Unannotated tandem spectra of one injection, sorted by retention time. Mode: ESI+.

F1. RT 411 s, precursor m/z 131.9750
56.045, 0.08
70.066, 0.10
74.062, 0.11
78.996, 0.09
84.064, 0.06
86.055, 0.07
86.096, 0.51
88.075, 0.07
90.950, 0.16
91.905, 0.09
97.007, 1.00
99.004, 0.13
107.949, 0.08
117.013, 0.10
123.044, 0.07
124.952, 0.07
125.967, 0.11
129.100, 0.13

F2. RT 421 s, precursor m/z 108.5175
55.937, 0.16
56.965, 0.08
72.937, 0.06
82.939, 0.11
86.007, 0.13
87.004, 1.00
90.948, 0.27
93.022, 0.07
93.956, 0.06
96.010, 0.14
97.952, 0.04
98.939, 0.04
98.959, 0.06
99.950, 0.15
100.013, 0.05
105.016, 0.04
106.015, 0.06
106.966, 0.08

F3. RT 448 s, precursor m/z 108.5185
55.935, 0.12
82.877, 0.08
86.007, 0.13
87.004, 1.00
88.954, 0.08
90.948, 0.31
91.052, 0.08
95.955, 0.06
96.010, 0.57
96.023, 0.12
97.011, 0.43
97.949, 0.14
99.949, 0.19
99.957, 0.09
100.128, 0.08
104.984, 0.05
105.018, 0.08
106.014, 0.09

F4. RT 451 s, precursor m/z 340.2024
57.071, 0.14
89.074, 0.11
163.085, 0.12
164.080, 0.10
165.092, 0.20
190.097, 0.23
190.100, 0.24
198.968, 0.12
205.080, 0.15
212.078, 0.16
228.101, 0.19
228.113, 0.13
229.109, 0.26
230.111, 0.14
261.151, 0.11
270.127, 0.16
271.130, 0.17
340.202, 1.00

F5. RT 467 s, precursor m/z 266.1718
46.931, 0.70
77.043, 0.78
85.027, 1.00
93.067, 0.60
100.112, 0.62
105.068, 0.93
107.088, 0.77
111.046, 0.60
125.056, 0.78
189.100, 0.57
194.994, 0.78
207.043, 0.98
218.076, 0.70
219.062, 0.53
228.137, 0.65
229.096, 0.92
233.170, 0.58
256.178, 0.58

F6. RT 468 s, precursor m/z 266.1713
57.072, 0.14
85.029, 0.10
95.088, 0.13
100.113, 0.12
105.068, 0.13
117.074, 0.13
123.117, 0.10
149.861, 0.11
168.196, 0.09
176.069, 0.09
177.071, 0.08
177.169, 0.10
203.123, 0.10
221.913, 0.10
227.137, 0.09
233.166, 0.09
261.020, 0.10
266.170, 1.00

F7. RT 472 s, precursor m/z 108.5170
55.935, 0.17
57.935, 0.10
60.044, 0.07
72.938, 0.09
81.938, 0.06
86.006, 0.16
87.004, 1.00
88.023, 0.13
90.947, 0.35
94.916, 0.07
95.946, 0.10
96.009, 0.51
96.911, 0.06
97.010, 0.08
99.947, 0.19
106.016, 0.29

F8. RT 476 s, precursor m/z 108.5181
70.943, 0.06
72.936, 0.11
74.998, 0.04
87.004, 1.00
88.005, 0.07
90.949, 0.15
94.010, 0.03
96.010, 0.40
96.901, 0.04
97.011, 0.29
97.028, 0.07
98.012, 0.05
99.949, 0.12
101.020, 0.04
103.955, 0.04
104.993, 0.03
106.961, 0.08

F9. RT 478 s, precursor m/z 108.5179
51.940, 0.09
57.935, 0.18
77.037, 0.10
78.001, 0.25
87.004, 1.00
88.950, 0.09
90.949, 0.20
91.053, 0.16
92.065, 0.23
96.012, 0.28
97.012, 0.42
97.030, 0.08
99.867, 0.09
99.948, 0.30
106.015, 0.36

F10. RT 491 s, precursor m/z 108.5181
53.938, 0.09
55.935, 0.16
57.927, 0.10
57.935, 0.10
72.936, 0.23
79.942, 0.08
81.068, 0.14
84.945, 0.12
86.009, 0.13
87.005, 1.00
88.006, 0.19
90.948, 0.53
91.057, 0.26
92.060, 0.10
96.009, 0.31
97.009, 0.44
99.948, 0.30
106.019, 0.28

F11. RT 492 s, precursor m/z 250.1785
71.050, 0.12
91.054, 0.12
92.984, 0.11
95.085, 0.14
109.100, 0.20
134.014, 0.14
138.995, 0.15
146.108, 0.10
170.938, 0.14
183.989, 0.13
185.957, 0.14
191.138, 0.10
194.948, 0.15
207.179, 0.18
212.965, 0.15
222.950, 0.18
245.952, 0.12
250.176, 1.00

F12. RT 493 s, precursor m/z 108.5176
54.032, 0.09
55.937, 0.18
65.038, 0.13
72.938, 0.57
87.004, 1.00
87.106, 0.08
88.002, 0.07
89.103, 0.07
90.947, 0.76
91.053, 0.10
95.012, 0.10
96.009, 0.20
97.010, 0.69
97.990, 0.08
99.016, 0.13
99.949, 0.09
106.015, 0.21
106.966, 0.17

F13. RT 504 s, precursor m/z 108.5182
57.932, 0.11
66.045, 0.09
67.936, 0.08
72.937, 0.33
78.001, 0.08
86.994, 0.15
87.005, 1.00
87.899, 0.08
90.948, 0.43
91.053, 0.17
92.049, 0.10
93.959, 0.12
96.000, 0.08
96.010, 0.45
97.009, 0.82
99.947, 0.21
106.016, 0.36
106.035, 0.08

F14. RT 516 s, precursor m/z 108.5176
55.934, 0.07
57.931, 0.09
67.951, 0.09
72.935, 0.17
74.975, 0.06
81.934, 0.06
86.007, 0.10
87.005, 1.00
88.952, 0.08
90.948, 0.26
96.011, 0.16
97.009, 0.57
98.011, 0.07
99.947, 0.14
106.015, 0.28

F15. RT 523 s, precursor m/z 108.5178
55.934, 0.18
57.933, 0.10
72.940, 0.14
77.036, 0.08
81.939, 0.11
86.007, 0.14
87.004, 1.00
90.948, 0.30
91.948, 0.07
93.019, 0.13
93.060, 0.07
93.956, 0.12
96.011, 0.23
97.010, 0.53
99.951, 0.16
106.016, 0.22
106.961, 0.14

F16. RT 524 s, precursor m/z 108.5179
51.021, 0.13
52.018, 0.07
55.934, 0.06
56.045, 0.14
56.964, 0.05
57.934, 0.07
72.937, 0.19
80.048, 0.12
87.004, 1.00
88.078, 0.05
90.947, 0.07
95.949, 0.12
96.010, 0.36
97.011, 0.35
99.947, 0.16
102.957, 0.07
106.015, 0.17

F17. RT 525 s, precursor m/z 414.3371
81.070, 0.19
105.070, 0.23
115.085, 0.48
116.073, 0.24
121.099, 0.23
129.073, 0.25
133.105, 0.33
142.123, 0.38
145.099, 0.31
147.117, 0.28
157.103, 0.22
159.115, 0.29
163.108, 0.22
167.144, 0.28
171.118, 0.25
240.042, 0.22
273.218, 0.20
414.343, 1.00

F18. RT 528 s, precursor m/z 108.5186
55.934, 0.20
56.964, 0.11
72.936, 0.12
86.006, 0.14
87.004, 1.00
87.111, 0.08
88.953, 0.22
90.947, 0.55
91.058, 0.17
92.992, 0.08
96.009, 0.45
97.011, 0.36
98.012, 0.14
99.949, 0.17
104.065, 0.09
106.015, 0.42
106.036, 0.26
106.964, 0.08

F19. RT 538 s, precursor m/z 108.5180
55.933, 0.05
57.934, 0.08
72.936, 0.09
74.999, 0.09
85.943, 0.12
87.005, 1.00
88.004, 0.05
89.940, 0.06
90.947, 0.32
91.052, 0.07
93.957, 0.06
95.014, 0.04
96.009, 0.20
97.012, 0.43
97.095, 0.13
98.961, 0.07
99.947, 0.06
106.017, 0.10

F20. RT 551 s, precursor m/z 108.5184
55.934, 0.08
57.934, 0.23
72.925, 0.09
72.937, 0.10
81.069, 0.10
84.015, 0.08
87.005, 1.00
90.948, 0.28
92.954, 0.13
93.956, 0.10
93.994, 0.14
96.009, 0.27
97.002, 0.08
97.010, 0.63
97.948, 0.14
99.949, 0.15
105.020, 0.08
106.013, 0.11

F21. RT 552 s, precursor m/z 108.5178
56.963, 0.22
57.936, 0.11
72.938, 0.23
82.064, 0.08
86.008, 0.11
87.004, 1.00
88.003, 0.09
88.951, 0.11
90.948, 0.54
91.052, 0.09
92.948, 0.07
95.952, 0.07
96.010, 0.40
97.010, 0.53
97.996, 0.17
98.953, 0.08
106.015, 0.39
106.962, 0.12

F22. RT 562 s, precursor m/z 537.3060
97.065, 0.03
100.113, 0.02
155.093, 0.02
173.110, 0.02
175.145, 0.03
185.044, 0.03
219.112, 0.03
262.222, 0.02
267.214, 0.03
327.171, 0.03
361.197, 0.02
375.273, 0.03
397.154, 0.03
475.161, 0.05
535.124, 0.02
535.349, 0.02
535.468, 0.03
537.306, 1.00

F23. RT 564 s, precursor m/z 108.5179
55.933, 0.10
57.934, 0.37
59.931, 0.09
72.937, 0.11
87.004, 1.00
88.005, 0.07
90.949, 0.28
92.050, 0.12
93.058, 0.14
94.055, 0.11
95.017, 0.16
96.002, 0.10
96.010, 0.38
97.011, 0.34
99.943, 0.13
105.002, 0.07
106.016, 0.53

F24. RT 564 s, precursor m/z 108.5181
53.002, 0.06
55.935, 0.12
56.966, 0.10
57.933, 0.08
72.937, 0.23
73.999, 0.10
87.004, 1.00
88.004, 0.11
88.104, 0.06
90.949, 0.18
92.952, 0.10
93.008, 0.14
96.010, 0.23
97.006, 0.18
97.011, 0.25
99.948, 0.08
106.016, 0.20
106.965, 0.07

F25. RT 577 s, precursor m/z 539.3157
85.029, 0.04
105.070, 0.05
131.087, 0.04
135.106, 0.04
173.136, 0.04
203.182, 0.04
206.196, 0.04
257.060, 0.04
269.042, 0.04
287.235, 0.07
287.253, 0.04
309.163, 0.06
322.204, 0.05
335.256, 0.04
335.269, 0.06
379.288, 0.07
403.356, 0.05
539.317, 1.00

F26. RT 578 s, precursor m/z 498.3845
86.096, 0.05
95.087, 0.04
104.107, 0.22
125.000, 0.02
144.102, 0.05
184.075, 0.30
185.077, 0.02
236.150, 1.00
237.155, 0.09
237.172, 0.03
480.364, 0.05
480.385, 0.05
481.380, 0.02
481.396, 0.03
496.333, 0.06
496.361, 0.06
498.378, 0.57

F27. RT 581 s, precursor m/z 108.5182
55.934, 0.07
57.934, 0.30
58.940, 0.23
68.013, 0.09
72.934, 0.11
86.006, 0.18
87.006, 1.00
88.007, 0.21
88.954, 0.24
90.947, 0.27
92.052, 0.09
94.016, 0.19
95.011, 0.09
96.009, 0.34
97.010, 0.35
99.950, 0.10
104.941, 0.15
106.015, 0.26

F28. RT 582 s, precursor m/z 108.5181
55.934, 0.16
57.934, 0.33
72.939, 0.19
84.006, 0.20
86.004, 0.10
87.004, 1.00
90.933, 0.07
90.949, 0.31
93.059, 0.08
93.953, 0.07
96.011, 0.56
96.924, 0.12
97.010, 0.75
99.947, 0.17

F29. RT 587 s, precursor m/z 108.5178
55.041, 0.11
55.936, 0.43
72.937, 0.11
75.947, 0.18
78.032, 0.12
86.004, 0.11
87.004, 0.99
90.948, 0.63
94.040, 0.13
96.010, 0.46
97.009, 1.00
97.932, 0.10
99.948, 0.21
106.016, 0.50
106.961, 0.12

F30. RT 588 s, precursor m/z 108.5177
71.940, 0.08
72.937, 0.21
86.007, 0.18
87.004, 1.00
90.949, 0.16
91.057, 0.26
93.954, 0.08
94.027, 0.07
96.010, 0.38
97.011, 0.52
97.092, 0.11
98.962, 0.14
99.952, 0.21
102.954, 0.11
106.014, 0.36
106.966, 0.20

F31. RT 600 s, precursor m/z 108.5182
56.963, 0.13
57.932, 0.11
57.979, 0.13
72.939, 0.25
87.004, 1.00
88.006, 0.28
90.947, 0.54
93.013, 0.13
96.009, 0.53
97.009, 0.71
99.948, 0.69
104.018, 0.13
106.016, 0.43
106.864, 0.11
106.963, 0.17

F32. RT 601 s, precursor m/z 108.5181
55.934, 0.26
56.966, 0.11
57.924, 0.09
72.937, 0.23
87.004, 1.00
87.026, 0.22
88.006, 0.38
90.020, 0.24
90.947, 0.47
96.010, 0.47
97.009, 0.41
98.964, 0.12
99.949, 0.28
100.012, 0.09
102.955, 0.13
105.015, 0.12
106.015, 0.65
106.065, 0.15

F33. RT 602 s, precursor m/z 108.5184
55.935, 0.10
57.934, 0.11
72.937, 0.16
77.999, 0.21
87.004, 1.00
88.004, 0.14
88.009, 0.14
90.948, 0.26
93.955, 0.13
94.957, 0.10
96.008, 0.37
96.997, 0.11
97.011, 0.83
97.930, 0.14
99.947, 0.11
104.021, 0.10
106.015, 0.56
106.964, 0.21

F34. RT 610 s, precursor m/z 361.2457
57.070, 0.05
70.074, 0.02
90.916, 0.02
102.953, 0.04
104.968, 0.16
107.088, 0.04
122.978, 0.23
128.105, 0.02
137.131, 0.01
139.080, 0.03
196.129, 0.02
201.140, 0.02
231.132, 0.02
291.273, 0.02
311.373, 0.03
315.164, 0.02
359.219, 0.02
361.244, 1.00

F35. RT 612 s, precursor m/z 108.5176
57.935, 0.15
78.959, 0.14
87.004, 1.00
87.946, 0.11
88.005, 0.11
90.946, 0.20
94.069, 0.08
96.010, 0.37
97.011, 0.56
98.009, 0.09
99.900, 0.09
99.947, 0.16
101.951, 0.15
102.956, 0.08
105.016, 0.09
106.015, 0.58

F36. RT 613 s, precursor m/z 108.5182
44.920, 0.07
55.933, 0.16
71.929, 0.09
72.936, 0.32
73.930, 0.13
86.073, 0.19
87.004, 1.00
88.005, 0.28
90.948, 0.11
91.056, 0.30
93.954, 0.13
96.010, 0.09
97.009, 0.78
98.966, 0.23
99.946, 0.18
102.957, 0.14
106.014, 0.42
106.034, 0.11

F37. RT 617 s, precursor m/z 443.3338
85.098, 0.07
95.089, 0.09
107.085, 0.05
109.107, 0.10
111.119, 0.04
119.084, 0.06
133.104, 0.05
220.096, 0.08
250.166, 0.05
298.277, 0.05
352.339, 0.05
354.255, 0.04
372.275, 0.04
381.212, 0.05
387.180, 0.05
427.369, 0.04
441.308, 0.05
443.333, 1.00

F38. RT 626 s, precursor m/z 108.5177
53.034, 0.12
53.038, 0.14
55.934, 0.14
72.935, 0.10
75.944, 0.14
78.000, 0.17
86.006, 0.18
87.005, 1.00
88.007, 0.11
90.947, 0.46
91.053, 0.14
93.008, 0.14
96.010, 0.55
97.011, 0.54
97.017, 0.22
99.946, 0.16
102.956, 0.10
106.015, 0.30

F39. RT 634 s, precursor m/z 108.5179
55.054, 0.05
55.936, 0.10
57.934, 0.13
67.052, 0.06
74.998, 0.06
79.053, 0.05
86.006, 0.05
87.004, 1.00
88.005, 0.23
90.948, 0.24
94.062, 0.05
96.012, 0.29
97.009, 0.28
99.947, 0.05
101.949, 0.08
102.955, 0.06
106.014, 0.22

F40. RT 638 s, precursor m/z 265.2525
55.054, 0.82
69.069, 0.38
81.070, 0.76
83.085, 1.00
93.070, 0.50
95.086, 0.64
97.064, 0.55
97.101, 0.59
107.084, 0.24
109.103, 0.75
111.117, 0.49
121.102, 0.71
123.115, 0.37
135.119, 0.37
163.147, 0.23
165.162, 0.22
247.242, 0.71
265.255, 0.73

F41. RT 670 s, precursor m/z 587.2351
455.222, 0.06
456.238, 0.05
483.220, 0.15
484.215, 0.06
484.241, 0.06
485.246, 0.05
500.222, 0.05
511.205, 0.15
511.245, 0.10
512.227, 0.07
513.207, 0.07
527.221, 0.11
528.234, 0.05
543.222, 0.05
543.248, 0.17
543.278, 0.06
544.236, 0.05
587.228, 1.00

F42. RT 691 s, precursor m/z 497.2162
97.980, 0.07
133.087, 0.04
168.154, 0.09
181.029, 0.09
191.139, 0.09
195.043, 0.12
195.057, 0.10
196.057, 0.07
196.161, 0.04
200.016, 0.05
255.082, 0.05
265.120, 0.23
265.136, 0.11
267.130, 0.08
269.291, 0.04
383.201, 0.04
495.454, 0.07
497.218, 1.00

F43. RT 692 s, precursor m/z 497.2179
105.030, 0.04
109.103, 0.04
181.027, 0.09
181.033, 0.07
191.141, 0.11
191.151, 0.07
195.042, 0.10
195.055, 0.06
265.123, 0.24
265.145, 0.05
266.124, 0.03
284.176, 0.05
318.218, 0.03
331.080, 0.04
357.155, 0.04
421.227, 0.04
495.289, 0.03
497.225, 1.00

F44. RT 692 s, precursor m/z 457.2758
81.068, 0.26
95.096, 0.17
105.069, 0.17
109.031, 0.35
135.115, 0.17
145.035, 0.30
149.132, 0.26
150.139, 0.22
165.102, 0.68
191.118, 0.32
201.089, 0.17
216.119, 0.20
259.176, 0.32
298.160, 0.19
306.070, 0.18
340.300, 0.23
361.272, 0.30
454.877, 1.00

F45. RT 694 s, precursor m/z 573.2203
97.980, 0.06
181.028, 0.10
181.037, 0.05
191.141, 0.10
195.046, 0.16
201.113, 0.05
223.114, 0.06
224.094, 0.04
265.124, 1.00
266.130, 0.16
330.077, 0.05
331.079, 0.20
331.091, 0.11
332.108, 0.06
497.224, 0.04
571.200, 0.04
571.223, 0.04
573.218, 0.71

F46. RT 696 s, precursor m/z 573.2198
167.142, 0.03
181.028, 0.11
191.142, 0.20
192.148, 0.03
195.043, 0.06
223.114, 0.05
243.145, 0.04
255.086, 0.02
265.124, 1.00
266.126, 0.13
266.141, 0.07
267.120, 0.04
330.083, 0.03
331.083, 0.16
332.099, 0.03
497.140, 0.02
497.230, 0.05
573.219, 0.85

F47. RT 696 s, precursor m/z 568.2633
83.049, 0.09
117.037, 0.07
129.073, 0.09
149.135, 0.05
167.143, 1.00
168.148, 0.09
183.119, 0.12
199.116, 0.13
201.132, 0.95
202.132, 0.09
202.143, 0.07
215.091, 0.58
217.091, 0.05
243.142, 0.99
244.144, 0.12
245.147, 0.05
291.091, 0.09
291.108, 0.08

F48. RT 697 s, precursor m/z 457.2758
88.038, 0.04
119.087, 0.08
139.849, 0.05
174.159, 0.05
182.142, 0.04
196.137, 0.08
229.023, 0.04
231.213, 0.09
244.147, 0.04
267.073, 0.04
312.226, 0.04
331.923, 0.09
336.318, 0.04
426.276, 0.09
438.336, 0.05
438.382, 0.08
455.224, 0.05
457.273, 1.00

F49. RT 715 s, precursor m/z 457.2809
77.008, 0.02
79.055, 0.03
105.065, 0.03
107.091, 0.02
109.102, 0.04
110.035, 0.03
121.100, 0.03
121.107, 0.02
137.135, 0.04
160.116, 0.02
164.071, 0.02
189.161, 0.02
195.082, 0.03
199.114, 0.03
220.117, 0.02
233.103, 0.04
455.367, 0.02
457.280, 1.00

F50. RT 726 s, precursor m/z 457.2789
109.067, 0.03
133.101, 0.03
158.088, 0.03
173.135, 0.08
175.118, 0.02
185.076, 0.03
201.131, 0.04
203.187, 0.03
215.084, 0.05
246.147, 0.07
288.312, 0.03
314.179, 0.05
365.230, 0.06
381.226, 0.04
400.170, 0.03
413.242, 0.04
428.806, 0.03
457.276, 1.00

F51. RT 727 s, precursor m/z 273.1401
58.064, 0.05
79.056, 0.06
89.859, 0.04
106.067, 0.19
108.088, 0.06
154.069, 0.06
161.100, 0.06
166.067, 0.07
167.071, 0.34
167.081, 0.18
168.076, 0.17
180.081, 1.00
181.088, 0.65
182.089, 0.06
182.098, 0.05
210.183, 0.05
247.120, 0.09
258.114, 0.08

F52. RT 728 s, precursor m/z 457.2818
98.981, 0.02
103.038, 0.02
149.131, 0.02
161.055, 0.02
163.108, 0.02
165.172, 0.06
173.127, 0.02
187.047, 0.04
188.072, 0.02
193.089, 0.04
199.117, 0.02
350.291, 0.12
369.221, 0.03
452.897, 0.06
455.345, 0.03
455.388, 0.02
455.432, 0.03
457.276, 1.00

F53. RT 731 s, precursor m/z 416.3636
95.085, 0.04
123.082, 0.03
135.081, 0.03
149.096, 0.03
150.068, 0.10
151.076, 1.00
152.081, 0.11
177.092, 0.16
191.107, 0.17
192.109, 0.03
205.122, 0.07
206.129, 0.03
219.146, 0.02
416.364, 0.19

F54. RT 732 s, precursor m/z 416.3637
95.085, 0.02
97.102, 0.02
122.072, 0.02
123.081, 0.05
149.095, 0.02
150.069, 0.09
151.076, 1.00
152.080, 0.13
163.079, 0.02
163.111, 0.03
164.083, 0.02
177.092, 0.15
178.094, 0.02
191.107, 0.17
192.112, 0.03
205.128, 0.06
206.125, 0.02
219.139, 0.03

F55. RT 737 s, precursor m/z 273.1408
104.070, 0.04
106.064, 0.05
107.069, 0.04
122.103, 0.04
126.055, 0.04
153.199, 0.06
154.066, 0.04
166.075, 0.04
167.072, 0.33
168.075, 0.06
172.126, 0.04
180.080, 1.00
181.057, 0.05
181.087, 0.23
181.937, 0.03
182.094, 0.07
258.113, 0.06
273.137, 0.28

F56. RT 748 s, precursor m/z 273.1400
106.064, 0.08
107.072, 0.05
120.083, 0.04
166.064, 0.08
167.072, 0.47
168.081, 0.10
180.082, 1.00
181.033, 0.04
181.088, 0.36
182.086, 0.06
182.098, 0.04
232.119, 0.07
257.112, 0.05
258.108, 0.05
258.122, 0.04
259.125, 0.04
271.031, 0.05
273.138, 0.30

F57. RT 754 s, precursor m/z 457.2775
45.031, 0.01
89.058, 0.01
90.062, 0.01
101.097, 0.03
109.066, 0.02
150.139, 0.04
151.090, 0.03
156.043, 0.02
163.132, 0.01
231.105, 0.01
257.165, 0.01
276.896, 0.01
313.156, 0.06
314.169, 0.01
318.197, 0.01
394.997, 0.02
457.282, 1.00

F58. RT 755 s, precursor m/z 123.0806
53.037, 0.09
62.928, 0.09
77.038, 0.07
80.050, 0.04
91.054, 0.09
92.048, 0.08
94.064, 0.06
95.010, 0.06
95.087, 0.13
96.045, 0.07
106.064, 0.04
106.071, 0.05
107.072, 0.06
108.053, 0.05
108.078, 0.07
111.905, 0.05
112.966, 0.06
123.079, 1.00

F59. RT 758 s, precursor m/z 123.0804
51.024, 0.07
53.039, 0.03
62.929, 0.04
67.055, 0.04
79.054, 0.09
80.051, 0.03
94.065, 0.03
95.052, 0.09
96.044, 0.03
96.082, 0.03
98.067, 0.05
105.043, 0.06
105.068, 0.06
105.848, 0.05
108.055, 0.04
108.958, 0.10
121.059, 0.04
123.080, 1.00

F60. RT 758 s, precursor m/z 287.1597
106.066, 0.03
107.067, 0.05
109.069, 0.06
129.068, 0.05
147.074, 0.03
168.086, 0.03
179.985, 0.05
180.081, 1.00
181.088, 0.44
181.110, 0.07
182.093, 0.03
184.136, 0.04
196.072, 0.03
199.150, 0.05
209.102, 0.03
255.161, 0.06
272.143, 0.12
272.897, 0.03

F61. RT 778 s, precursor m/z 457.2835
208.013, 0.01
277.194, 0.02
313.159, 0.01
313.175, 0.01
314.167, 0.02
372.823, 0.02
394.438, 0.02
416.335, 0.10
457.280, 1.00

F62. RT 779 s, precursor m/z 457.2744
110.112, 0.20
177.002, 0.20
313.154, 1.00
313.169, 0.66
314.168, 0.20
369.227, 0.36
410.762, 0.20
450.890, 0.45

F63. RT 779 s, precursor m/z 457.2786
51.904, 0.01
110.129, 0.01
133.085, 0.01
134.873, 0.01
138.911, 0.01
193.194, 0.02
208.224, 0.01
216.120, 0.01
284.277, 0.01
313.157, 0.02
313.171, 0.05
364.370, 0.01
369.223, 0.01
370.074, 0.01
457.277, 1.00

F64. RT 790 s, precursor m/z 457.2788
89.060, 0.01
175.131, 0.01
277.137, 0.02
313.152, 0.04
313.178, 0.12
391.022, 0.01
399.055, 0.01
417.666, 0.01
449.251, 0.04
455.258, 0.01
457.278, 1.00

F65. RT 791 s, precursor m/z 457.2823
123.941, 0.01
267.163, 0.03
313.156, 0.02
313.171, 0.04
314.157, 0.01
351.201, 0.01
364.001, 0.02
421.032, 0.01
444.324, 0.01
457.278, 1.00

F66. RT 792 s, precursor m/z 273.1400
104.069, 0.13
106.064, 0.11
107.074, 0.10
127.052, 0.09
151.071, 0.12
166.064, 0.10
167.074, 0.67
169.077, 0.13
180.079, 1.00
181.090, 0.82
198.121, 0.38
205.067, 0.11
213.113, 0.13
246.189, 0.14
271.156, 0.13
271.189, 0.29
271.281, 0.10
273.136, 0.31

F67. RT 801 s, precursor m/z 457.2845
89.059, 0.03
313.174, 0.03
379.172, 0.05
413.764, 0.03
419.439, 0.03
430.311, 0.03
437.998, 0.03
457.288, 1.00

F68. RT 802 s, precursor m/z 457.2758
313.178, 1.00
329.949, 0.56

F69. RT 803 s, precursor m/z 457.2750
61.987, 0.24
89.059, 0.27
312.988, 0.18
313.158, 0.24
374.127, 0.18
390.015, 0.18
430.249, 1.00
434.997, 0.29

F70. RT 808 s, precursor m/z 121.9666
62.930, 0.76
78.988, 0.24
80.049, 0.55
80.939, 0.45
93.070, 0.55
93.102, 0.24
98.954, 0.71
100.947, 0.34
102.091, 0.29
121.966, 1.00

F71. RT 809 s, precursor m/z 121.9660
62.928, 1.00
64.928, 0.56
65.038, 0.17
80.049, 0.20
93.068, 0.17
94.063, 0.20
97.105, 0.28
98.067, 0.31
98.950, 0.24
105.068, 0.20
107.073, 0.22
108.960, 0.22
121.964, 0.39

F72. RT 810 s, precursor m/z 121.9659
53.036, 0.24
66.045, 0.20
77.036, 0.22
79.058, 0.73
79.942, 1.00
89.040, 0.27
105.072, 0.53
106.074, 0.20
121.963, 0.45

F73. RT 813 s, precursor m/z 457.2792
100.912, 0.03
174.089, 0.03
185.133, 0.07
211.096, 0.03
276.181, 0.03
311.968, 0.03
333.678, 0.03
364.426, 0.07
457.281, 1.00

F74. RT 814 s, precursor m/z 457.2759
180.988, 0.03
313.155, 0.03
323.246, 0.04
327.810, 0.03
356.904, 0.03
419.127, 0.02
428.496, 0.02
439.037, 0.02
440.087, 0.02
440.149, 0.02
440.314, 0.02
457.277, 1.00

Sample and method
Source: Dictyotales
Instrument: UHPLC-ESI-MS qTof
Preparation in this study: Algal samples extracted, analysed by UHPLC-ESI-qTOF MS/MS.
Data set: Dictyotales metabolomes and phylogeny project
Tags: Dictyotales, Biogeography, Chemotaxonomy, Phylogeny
